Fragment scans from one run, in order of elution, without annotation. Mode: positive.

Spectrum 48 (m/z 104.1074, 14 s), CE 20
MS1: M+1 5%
mzs = [104.1156, 104.1065]
intensities = [23.29, 100.00]

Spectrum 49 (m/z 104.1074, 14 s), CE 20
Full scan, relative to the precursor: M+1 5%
mzs = [104.1112, 104.1034, 104.0936]
intensities = [100.00, 58.01, 28.10]

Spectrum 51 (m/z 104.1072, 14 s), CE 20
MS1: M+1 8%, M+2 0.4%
mzs = [104.1117, 104.1049]
intensities = [100.00, 47.75]

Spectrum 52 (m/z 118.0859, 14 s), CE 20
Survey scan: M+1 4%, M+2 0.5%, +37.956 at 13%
mzs = [118.0856]
intensities = [100.00]

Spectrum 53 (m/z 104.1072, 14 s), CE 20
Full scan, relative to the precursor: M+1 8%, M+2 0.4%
mzs = [104.1093, 104.1017]
intensities = [76.90, 100.00]

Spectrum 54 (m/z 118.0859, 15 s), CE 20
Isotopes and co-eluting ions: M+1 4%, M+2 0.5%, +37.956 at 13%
mzs = [118.0863]
intensities = [100.00]

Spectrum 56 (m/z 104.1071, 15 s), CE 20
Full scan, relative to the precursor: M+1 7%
mzs = [104.1131, 104.1065]
intensities = [43.43, 100.00]

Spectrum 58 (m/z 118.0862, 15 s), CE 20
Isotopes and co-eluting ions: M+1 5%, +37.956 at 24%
mzs = [118.0907, 118.0852, 118.0611]
intensities = [69.04, 80.96, 100.00]

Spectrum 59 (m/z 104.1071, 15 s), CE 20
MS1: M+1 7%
mzs = [104.2077, 104.1063, 104.0578]
intensities = [5.20, 100.00, 1.73]

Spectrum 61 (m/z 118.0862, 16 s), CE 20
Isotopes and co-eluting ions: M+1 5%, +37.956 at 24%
mzs = [118.0838]
intensities = [100.00]

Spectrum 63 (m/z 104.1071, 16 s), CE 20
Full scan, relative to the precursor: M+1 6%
mzs = [104.1065, 101.7465]
intensities = [100.00, 3.28]

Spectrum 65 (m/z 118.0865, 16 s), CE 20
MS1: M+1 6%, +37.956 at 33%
mzs = [118.0884, 101.4976]
intensities = [100.00, 51.03]

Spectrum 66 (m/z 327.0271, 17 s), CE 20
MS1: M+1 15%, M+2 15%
mzs = [239.1404, 197.1037, 179.1051, 153.0260, 146.1008, 139.0790, 139.0325, 137.0642, 113.0659]
intensities = [30.76, 63.87, 23.07, 100.00, 34.62, 13.84, 15.38, 15.38, 13.84]

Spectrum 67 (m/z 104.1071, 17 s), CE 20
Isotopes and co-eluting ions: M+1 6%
mzs = [104.1042]
intensities = [100.00]

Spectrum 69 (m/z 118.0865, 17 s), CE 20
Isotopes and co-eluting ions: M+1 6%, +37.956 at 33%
mzs = [118.0842]
intensities = [100.00]

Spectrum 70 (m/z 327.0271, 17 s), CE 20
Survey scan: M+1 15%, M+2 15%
mzs = [253.1528, 177.1252, 175.0590, 163.0469, 153.0512, 142.1574, 137.0971]
intensities = [63.09, 27.69, 41.53, 100.00, 33.84, 29.22, 27.69]

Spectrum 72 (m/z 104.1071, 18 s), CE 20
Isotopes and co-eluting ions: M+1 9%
mzs = [104.1073]
intensities = [100.00]

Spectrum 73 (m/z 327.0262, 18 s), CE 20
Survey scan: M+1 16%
mzs = [229.0456, 220.0168, 219.1392, 205.0566, 128.0492, 128.0377, 123.9414]
intensities = [39.62, 33.96, 60.40, 41.50, 100.00, 47.17, 66.02]

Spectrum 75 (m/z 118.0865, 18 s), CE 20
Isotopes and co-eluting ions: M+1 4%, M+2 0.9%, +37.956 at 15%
mzs = [118.1077, 118.0794]
intensities = [7.01, 100.00]

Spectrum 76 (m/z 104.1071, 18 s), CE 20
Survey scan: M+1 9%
mzs = [104.1087]
intensities = [100.00]

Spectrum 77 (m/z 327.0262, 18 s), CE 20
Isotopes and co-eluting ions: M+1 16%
mzs = [313.1468, 293.1413, 235.1311, 155.0782, 153.0952, 140.0484, 139.0532]
intensities = [72.07, 29.42, 100.00, 41.19, 44.12, 57.37, 63.23]

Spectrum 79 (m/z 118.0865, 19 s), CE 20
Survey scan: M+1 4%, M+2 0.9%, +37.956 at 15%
mzs = [118.0904]
intensities = [100.00]

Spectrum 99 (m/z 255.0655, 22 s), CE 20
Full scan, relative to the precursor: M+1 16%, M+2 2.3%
mzs = [255.0677, 227.0741, 200.0854, 200.0748, 199.0732, 181.0734, 181.0628, 172.1354, 163.0522, 153.0689, 152.0613, 152.0458, 142.0750, 138.0242, 137.0244, 129.0738, 129.0604, 128.0537]
intensities = [100.00, 15.59, 9.19, 6.19, 60.06, 21.40, 31.05, 5.66, 10.39, 20.86, 13.89, 4.98, 5.58, 5.32, 43.99, 7.86, 9.20, 6.00]

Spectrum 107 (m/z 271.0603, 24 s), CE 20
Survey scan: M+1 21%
mzs = [271.0622, 255.0777, 244.0618, 243.0700, 243.0556, 226.0608, 191.0449, 175.1583, 170.9240, 167.0974, 159.0446, 153.0142, 150.0210, 149.0211, 148.1189, 123.0654, 121.0618, 109.0638]
intensities = [100.00, 8.00, 9.05, 8.20, 10.31, 10.52, 8.41, 15.56, 9.67, 7.78, 15.99, 62.79, 20.19, 12.35, 11.15, 10.10, 8.00, 17.42]

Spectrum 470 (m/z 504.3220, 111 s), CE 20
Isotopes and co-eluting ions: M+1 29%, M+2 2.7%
mzs = [488.3052, 487.2954, 432.2713, 432.2468, 431.2327, 376.1737, 375.1697, 320.1142, 319.1098, 264.0523, 263.0480]
intensities = [2.96, 23.50, 8.18, 10.80, 43.75, 30.88, 100.00, 14.23, 45.80, 5.91, 25.78]

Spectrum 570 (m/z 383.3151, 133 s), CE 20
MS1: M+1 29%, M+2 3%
mzs = [383.3109, 243.2123, 227.0130, 207.1145, 200.9661, 157.0829, 156.1507, 155.1428, 144.0913, 123.1145, 110.0641]
intensities = [60.21, 64.50, 23.66, 25.81, 25.81, 22.58, 44.09, 100.00, 23.66, 20.43, 55.91]

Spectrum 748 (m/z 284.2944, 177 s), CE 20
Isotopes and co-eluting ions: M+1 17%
mzs = [228.2415, 221.1288, 204.1125, 179.0994, 177.0930, 175.0771, 167.8616, 151.0623, 137.0922, 135.0467, 130.1228, 125.9855, 123.1154, 123.0422, 116.1075, 114.0933, 111.0837, 102.0928]
intensities = [62.51, 64.58, 43.75, 50.00, 45.86, 60.44, 41.67, 37.51, 37.51, 47.93, 37.51, 60.44, 54.18, 79.16, 39.58, 43.75, 100.00, 79.16]

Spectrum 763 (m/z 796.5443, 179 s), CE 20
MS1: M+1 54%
mzs = [796.5413, 780.5217, 779.5380, 778.5658, 778.5305, 777.2952, 185.0799, 184.0735]
intensities = [2.22, 6.04, 11.47, 4.23, 18.80, 2.86, 5.26, 100.00]

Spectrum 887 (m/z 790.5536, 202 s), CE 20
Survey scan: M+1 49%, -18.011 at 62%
mzs = [774.5773, 773.5427, 772.5428, 757.5479, 756.5391, 669.3065, 239.0981, 222.0844, 185.0837, 185.0757, 184.0735]
intensities = [2.37, 3.49, 4.30, 7.62, 16.30, 2.73, 2.65, 2.74, 3.51, 2.57, 100.00]

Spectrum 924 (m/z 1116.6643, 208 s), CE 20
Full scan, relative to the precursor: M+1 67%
mzs = [735.4787, 615.4943, 614.4817, 613.4788, 596.4987, 596.4706, 595.4955, 595.4536, 479.3034, 337.2685, 335.2568, 333.2428, 325.1109, 261.2270, 259.2053, 163.0606, 145.0508, 109.0966]
intensities = [5.13, 4.47, 25.44, 100.00, 5.96, 9.25, 5.98, 7.79, 3.91, 12.96, 29.91, 4.96, 6.22, 5.83, 9.37, 26.44, 7.06, 7.27]

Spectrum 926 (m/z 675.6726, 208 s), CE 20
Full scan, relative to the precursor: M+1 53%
mzs = [339.3341, 338.3372, 338.3074, 322.3213, 321.3178, 320.2494, 305.3122, 304.3119, 303.3005, 237.2317, 197.1872, 167.1450, 156.1441, 149.1430, 139.1118, 128.1102, 125.1291, 114.0937]
intensities = [11.45, 100.00, 4.90, 10.78, 18.64, 9.72, 3.66, 8.42, 9.24, 4.14, 3.66, 3.59, 3.38, 4.00, 3.44, 4.48, 3.59, 3.86]

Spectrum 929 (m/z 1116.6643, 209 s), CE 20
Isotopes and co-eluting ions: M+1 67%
mzs = [757.5005, 722.4828, 614.5972, 614.5244, 614.4814, 614.4346, 613.4802, 598.6274, 596.4960, 595.4610, 339.2765, 337.2855, 336.2622, 335.2535, 333.2449, 325.1191, 261.2193, 163.0604]
intensities = [4.54, 5.77, 10.10, 7.38, 35.11, 4.43, 100.00, 4.11, 4.26, 10.77, 6.39, 10.55, 22.91, 30.98, 7.80, 7.28, 12.62, 23.88]

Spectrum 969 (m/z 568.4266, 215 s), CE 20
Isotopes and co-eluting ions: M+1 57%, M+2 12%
mzs = [338.2595, 297.2196, 277.1937, 269.2201, 239.1849, 237.7684, 211.1515, 200.1449, 197.1374, 187.1464, 175.1401, 171.1227, 171.1142, 157.0938, 145.1033, 143.0823, 119.0888, 107.0874]
intensities = [37.60, 57.81, 35.42, 42.50, 24.99, 35.06, 28.71, 80.57, 27.66, 56.69, 98.97, 33.42, 32.57, 56.45, 53.32, 100.00, 29.08, 28.93]

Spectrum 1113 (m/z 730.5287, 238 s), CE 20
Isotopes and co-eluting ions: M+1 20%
mzs = [602.5117, 601.5088, 600.5056, 599.5029, 337.2715, 263.2396, 169.0283, 123.1190, 121.1034, 109.1021]
intensities = [6.40, 34.06, 100.00, 43.26, 2.26, 3.05, 3.16, 3.00, 2.64, 4.94]

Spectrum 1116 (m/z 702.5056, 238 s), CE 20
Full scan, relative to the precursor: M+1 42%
mzs = [575.4988, 574.4866, 573.4884, 261.2157, 244.1960, 239.2390, 169.0229, 135.1180, 121.1049, 121.0941, 109.1026, 109.0932]
intensities = [4.90, 24.19, 100.00, 2.98, 2.45, 2.27, 2.19, 2.86, 2.35, 3.21, 11.61, 5.19]

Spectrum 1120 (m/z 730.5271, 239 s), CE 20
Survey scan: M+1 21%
mzs = [602.5161, 601.5057, 600.5065, 599.5022, 337.2776, 263.2429, 169.0271, 135.1166, 123.1173, 121.1023, 109.1025]
intensities = [4.72, 39.38, 100.00, 43.80, 2.12, 4.11, 2.86, 2.45, 5.15, 2.65, 4.73]

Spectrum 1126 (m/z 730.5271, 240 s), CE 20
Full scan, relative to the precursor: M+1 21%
mzs = [602.5034, 601.5095, 600.5057, 599.5013, 599.4562, 337.2714, 263.2367, 263.2213, 169.0239, 133.1020, 123.1186, 121.1030, 109.1031]
intensities = [3.42, 31.30, 100.00, 42.58, 2.83, 2.40, 4.34, 2.46, 3.59, 2.29, 2.35, 3.05, 3.76]

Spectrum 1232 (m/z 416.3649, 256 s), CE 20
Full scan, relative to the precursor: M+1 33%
mzs = [416.3688, 192.1096, 191.1100, 164.0878, 152.0819, 151.0772, 150.0657, 149.0256, 135.0837, 123.0809, 122.0723]
intensities = [27.05, 2.29, 16.24, 5.00, 17.00, 100.00, 25.39, 2.76, 3.74, 7.40, 2.81]

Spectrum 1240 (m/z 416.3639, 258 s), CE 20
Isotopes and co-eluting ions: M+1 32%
mzs = [416.3644, 192.1130, 191.1169, 191.1068, 181.7851, 177.0959, 166.0882, 164.0829, 152.0976, 152.0860, 152.0674, 151.0742, 150.0697, 149.0225, 145.0878, 123.0923, 123.0838, 107.0523]
intensities = [45.97, 3.48, 11.73, 14.11, 3.13, 11.46, 3.18, 3.86, 5.14, 16.46, 18.79, 100.00, 24.22, 3.56, 3.07, 5.55, 7.87, 3.54]

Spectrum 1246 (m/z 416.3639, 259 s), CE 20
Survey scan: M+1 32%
mzs = [416.3649, 230.1577, 192.1196, 191.1181, 191.1010, 174.1038, 164.0794, 152.0769, 151.0750, 151.0646, 150.0690, 149.0269, 149.0173, 147.1130, 137.0613, 123.0814, 122.0760, 122.0659]
intensities = [17.37, 4.34, 5.21, 4.05, 4.20, 6.22, 7.96, 11.72, 100.00, 72.51, 19.54, 3.47, 8.25, 6.66, 3.04, 5.64, 12.73, 3.47]

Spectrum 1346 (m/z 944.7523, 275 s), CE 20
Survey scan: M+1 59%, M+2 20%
mzs = [893.7281, 892.7246, 892.6764, 891.7136, 873.7073, 873.1865, 792.6219, 791.6283, 778.6202, 778.5939, 777.6108, 767.5839, 629.4693, 613.4785, 611.4675, 529.3837, 277.2152, 105.0452]
intensities = [37.26, 52.44, 23.94, 100.00, 20.91, 17.93, 21.03, 43.26, 21.85, 21.63, 41.31, 15.58, 18.99, 25.20, 30.79, 15.14, 15.89, 30.86]

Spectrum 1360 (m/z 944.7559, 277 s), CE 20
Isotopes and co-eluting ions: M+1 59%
mzs = [893.7039, 892.7235, 891.7410, 891.6669, 874.7109, 873.6595, 791.6340, 778.5907, 777.6086, 777.5753, 629.4834, 614.4797, 612.4633, 611.4612, 599.5424, 599.5004, 487.3588, 259.2034]
intensities = [45.80, 30.62, 49.00, 54.49, 22.33, 23.18, 40.92, 35.50, 21.25, 21.47, 53.22, 39.21, 32.40, 100.00, 22.90, 24.33, 36.65, 34.64]

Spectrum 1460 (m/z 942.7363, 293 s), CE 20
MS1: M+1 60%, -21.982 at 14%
mzs = [942.7263, 907.6455, 890.6829, 629.4849, 628.4698, 627.4931, 616.4979, 613.4764, 611.4742, 600.5250, 599.4955, 491.3778, 339.2721, 337.2648, 289.1711, 257.1841, 161.1284, 131.0907]
intensities = [56.49, 84.03, 48.61, 60.74, 73.44, 44.80, 46.83, 94.29, 49.15, 46.58, 100.00, 80.96, 73.00, 45.31, 79.25, 63.57, 45.31, 52.54]

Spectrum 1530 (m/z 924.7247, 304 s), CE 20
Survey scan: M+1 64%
mzs = [890.7012, 889.7003, 873.6982, 872.6862, 871.6841, 803.5856, 613.4709, 612.4790, 611.4825, 611.4553, 609.4539, 596.4647, 595.4550, 413.3531, 335.2556, 317.2477, 259.2109, 135.1156]
intensities = [31.54, 46.48, 38.01, 90.77, 83.84, 33.57, 24.00, 43.58, 36.25, 100.00, 38.72, 44.95, 43.95, 27.22, 20.86, 23.51, 31.79, 39.18]

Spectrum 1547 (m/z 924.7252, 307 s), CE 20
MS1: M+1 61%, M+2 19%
mzs = [890.6969, 890.6349, 889.6837, 872.6851, 871.6738, 831.6466, 613.4666, 611.4677, 611.4371, 610.4348, 609.4606, 597.4673, 595.4670, 411.7271, 259.2151, 175.1512, 135.1107, 121.0990]
intensities = [46.44, 30.03, 78.37, 69.48, 65.77, 27.69, 43.09, 47.29, 100.00, 24.99, 41.38, 39.36, 71.39, 32.84, 35.99, 24.60, 87.84, 35.94]

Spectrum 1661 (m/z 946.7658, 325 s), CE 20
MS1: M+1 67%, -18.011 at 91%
mzs = [946.7570, 894.7203, 893.7267, 891.7019, 771.6258, 647.4183, 631.4991, 629.4893, 629.4592, 613.4672, 611.4806, 600.5165, 599.5056, 491.3826, 261.2164, 208.8618, 187.1577, 147.1235]
intensities = [70.22, 56.09, 47.19, 62.38, 47.05, 100.00, 89.80, 41.45, 44.82, 47.85, 59.74, 54.88, 58.74, 73.19, 47.05, 56.09, 56.34, 44.32]

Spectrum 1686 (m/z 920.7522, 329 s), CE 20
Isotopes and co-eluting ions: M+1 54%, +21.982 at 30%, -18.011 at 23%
mzs = [905.6782, 885.7195, 868.7212, 827.6800, 612.4542, 611.4689, 603.4460, 577.5246, 576.5237, 575.5029, 572.4332, 571.4581, 547.4440, 531.4059, 508.4079, 467.3787, 337.2765, 275.2070]
intensities = [36.60, 33.28, 23.77, 30.74, 18.97, 28.37, 32.96, 19.15, 100.00, 88.18, 19.49, 53.91, 19.82, 59.52, 18.23, 26.68, 21.70, 23.17]

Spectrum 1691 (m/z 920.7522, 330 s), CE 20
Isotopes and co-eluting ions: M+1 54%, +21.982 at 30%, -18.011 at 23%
mzs = [630.5032, 629.4797, 613.4852, 613.4479, 611.4600, 587.4464, 577.5256, 576.5046, 575.5111, 575.4727, 571.4456, 532.3911, 531.4031, 531.3048, 507.4038, 467.3776, 263.2355, 179.1416]
intensities = [10.27, 13.75, 13.98, 11.35, 10.75, 19.24, 12.66, 28.20, 100.00, 18.40, 14.81, 21.26, 36.79, 22.81, 41.58, 17.92, 10.75, 11.35]

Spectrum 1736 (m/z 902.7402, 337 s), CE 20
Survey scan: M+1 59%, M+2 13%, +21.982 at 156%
mzs = [868.6957, 867.7033, 850.7173, 849.6816, 612.4691, 611.4733, 593.4698, 587.4642, 575.4933, 574.4971, 573.4972, 573.4728, 571.4815, 483.3605, 351.2373, 294.2101, 161.1283, 135.1217]
intensities = [40.84, 51.46, 26.90, 63.92, 26.46, 100.00, 40.84, 32.64, 46.36, 68.02, 25.00, 66.70, 25.98, 81.40, 27.32, 45.85, 53.32, 30.83]

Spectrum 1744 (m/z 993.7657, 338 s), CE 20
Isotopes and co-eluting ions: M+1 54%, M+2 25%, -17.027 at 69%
mzs = [976.7459, 598.5023, 597.4979, 597.4757, 577.5137, 576.4992, 575.4974, 574.4890, 573.4889, 307.2906, 307.2756, 306.2778, 305.2701, 305.2546, 304.2635, 282.2838, 282.2698, 282.2472]
intensities = [5.04, 9.05, 12.62, 11.13, 9.27, 46.73, 100.00, 22.66, 61.23, 7.50, 4.82, 56.98, 17.72, 6.60, 93.07, 25.56, 8.94, 5.15]

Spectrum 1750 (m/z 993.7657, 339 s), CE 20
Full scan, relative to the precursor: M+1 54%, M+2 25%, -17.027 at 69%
mzs = [597.4795, 577.5026, 576.5110, 576.4810, 575.6335, 575.5022, 575.4683, 574.4916, 574.4622, 573.4893, 307.2784, 306.2765, 305.2823, 305.2628, 304.2857, 304.2640, 282.2903, 282.2764]
intensities = [12.56, 7.26, 29.88, 9.84, 5.20, 100.00, 18.68, 19.24, 6.87, 48.44, 14.55, 66.65, 10.49, 13.85, 10.88, 92.87, 5.15, 9.23]

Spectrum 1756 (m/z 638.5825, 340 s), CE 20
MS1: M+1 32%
mzs = [620.6009, 620.5598, 605.5511, 604.5446, 603.5360, 603.5121, 602.5800, 341.3069, 340.2886, 339.3074, 339.2892, 298.2693, 280.2637, 263.2558, 262.2556, 121.1031, 109.0993, 107.0788]
intensities = [33.57, 7.06, 5.31, 22.29, 30.35, 11.40, 11.95, 4.00, 27.42, 25.17, 100.00, 4.62, 7.65, 4.03, 11.13, 8.17, 5.24, 5.46]

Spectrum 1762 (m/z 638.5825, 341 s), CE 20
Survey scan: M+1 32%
mzs = [620.5917, 605.5478, 604.5320, 603.5585, 603.5263, 340.3064, 340.2900, 339.2897, 298.2776, 280.2624, 263.2527, 262.2549, 225.7413, 166.1705, 149.1336, 135.1197, 125.1312, 121.1045]
intensities = [12.43, 6.45, 14.97, 5.18, 20.97, 8.29, 10.31, 100.00, 2.62, 2.49, 2.34, 4.16, 8.18, 3.18, 11.39, 4.54, 4.63, 3.40]

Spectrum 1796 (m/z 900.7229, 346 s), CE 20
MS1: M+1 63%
mzs = [867.7040, 866.6823, 848.6907, 847.6786, 847.6453, 611.4669, 610.4465, 609.4512, 587.4810, 587.4611, 575.5182, 575.4959, 574.4796, 573.4804, 275.1962, 257.1895, 185.1339, 121.1029]
intensities = [22.92, 19.98, 63.57, 44.26, 19.97, 24.56, 45.87, 66.31, 25.95, 56.45, 25.51, 16.32, 26.68, 100.00, 23.02, 32.84, 18.98, 18.19]

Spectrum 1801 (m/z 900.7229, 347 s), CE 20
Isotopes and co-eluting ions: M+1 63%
mzs = [867.6993, 849.6899, 847.6774, 611.4670, 610.4633, 609.4651, 609.4330, 589.4664, 588.4554, 587.4603, 575.4913, 574.5029, 573.4975, 573.4799, 276.2036, 275.2036, 135.1144, 133.1032]
intensities = [66.65, 80.66, 87.16, 37.38, 39.53, 68.80, 100.00, 33.37, 31.42, 72.36, 64.75, 31.81, 44.97, 92.87, 35.89, 36.43, 39.11, 33.03]

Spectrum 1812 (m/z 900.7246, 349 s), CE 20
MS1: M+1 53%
mzs = [867.7111, 850.6863, 849.6898, 847.6701, 611.4636, 610.4596, 590.4882, 589.4926, 587.4855, 587.4578, 575.5209, 575.4875, 574.5048, 573.4896, 277.2151, 275.1995, 257.1971, 257.1847]
intensities = [49.39, 32.52, 59.81, 22.81, 100.00, 21.80, 32.20, 34.47, 24.30, 56.74, 77.20, 30.44, 23.14, 74.71, 24.49, 25.27, 21.77, 26.73]

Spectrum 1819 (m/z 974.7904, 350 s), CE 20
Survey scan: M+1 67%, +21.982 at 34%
mzs = [894.6767, 840.6867, 839.7097, 839.6648, 793.6393, 771.6073, 770.5793, 769.6045, 615.4968, 613.4921, 613.4686, 599.5093, 559.4302, 531.4194, 491.3888, 491.3715, 360.1102, 317.2580]
intensities = [72.71, 36.30, 35.67, 100.00, 43.04, 27.66, 22.05, 36.18, 48.97, 48.14, 31.96, 60.69, 28.88, 24.16, 26.15, 36.79, 30.57, 26.90]

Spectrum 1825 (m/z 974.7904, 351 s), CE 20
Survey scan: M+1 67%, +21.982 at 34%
mzs = [876.7188, 840.6919, 840.6574, 839.6949, 839.6588, 794.6531, 779.4844, 613.4723, 600.4944, 599.5046, 559.4421, 531.4171, 492.3807, 491.3676, 277.2107, 263.2486, 145.1006, 123.1144]
intensities = [49.49, 57.23, 48.17, 64.94, 45.58, 31.71, 75.88, 44.38, 36.21, 100.00, 37.28, 34.72, 39.84, 72.85, 26.37, 43.12, 31.71, 93.41]

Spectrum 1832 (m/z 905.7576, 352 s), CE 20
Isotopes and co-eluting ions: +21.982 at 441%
mzs = [872.6613, 871.6672, 869.7062, 852.7286, 852.6844, 851.6879, 614.4822, 613.4813, 613.4503, 612.4727, 593.4565, 592.4929, 591.4955, 574.5036, 573.4812, 261.2233, 260.1686, 243.2142]
intensities = [29.69, 77.88, 33.33, 31.93, 29.69, 92.63, 45.17, 100.00, 46.75, 54.83, 39.43, 29.39, 74.95, 42.14, 67.48, 31.23, 44.87, 30.91]

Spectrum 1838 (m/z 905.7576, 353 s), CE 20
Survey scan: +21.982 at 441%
mzs = [871.6681, 869.7288, 869.6823, 852.7145, 851.7046, 614.4851, 613.4891, 613.4542, 612.4676, 595.4546, 593.4476, 591.4924, 577.5309, 576.5151, 575.4788, 574.4872, 573.4879, 261.2246]
intensities = [36.43, 45.73, 32.62, 44.63, 100.00, 40.50, 88.28, 36.13, 64.26, 45.56, 63.28, 55.91, 26.27, 28.34, 31.05, 42.72, 44.97, 58.94]

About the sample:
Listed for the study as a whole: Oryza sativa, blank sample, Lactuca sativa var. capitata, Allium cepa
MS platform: Waters Xevo G2 Q-Tof
Sample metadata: cultivar: Masshokutou; biomaterial provider: NARO Genebank; organism: Glycine max
Project: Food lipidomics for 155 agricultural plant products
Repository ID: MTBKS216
